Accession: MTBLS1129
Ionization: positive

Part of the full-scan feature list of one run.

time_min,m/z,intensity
6.75,603.533,4.5e3
6.75,356.350,3.2e3
6.77,590.426,1.2e4
6.77,399.769,3.3e3
6.77,595.381,3.2e3
6.77,604.407,6.5e3
6.78,261.130,3.9e3
6.78,151.035,4.9e3
6.78,272.933,4.6e3
6.78,337.103,4.4e3
6.78,124.959,2.8e3
6.79,494.321,1.0e4
6.79,551.352,4.2e3
6.79,546.399,1.2e4
6.79,533.387,9.0e3
6.79,551.359,4.3e3
6.79,232.927,4.1e3
6.80,512.308,5.4e3
6.80,534.392,5.3e3
6.80,485.233,4.1e3
6.80,264.640,3.9e3
6.80,394.269,3.3e3
6.80,536.370,1.5e4
6.80,507.327,7.5e3
6.80,560.381,6.0e3
6.80,226.160,3.2e3
6.81,502.372,9.4e3
6.81,126.989,3.3e3
6.81,287.666,3.2e3
6.81,218.148,3.0e3
6.81,133.063,3.9e3
6.81,226.157,3.5e3
6.82,282.903,3.0e3
6.83,419.276,1.2e4
6.83,375.249,9.6e3
6.83,463.302,9.2e3
6.83,458.347,6.6e3
6.84,436.319,3.7e3
6.84,313.273,3.5e3
6.84,492.274,3.3e3
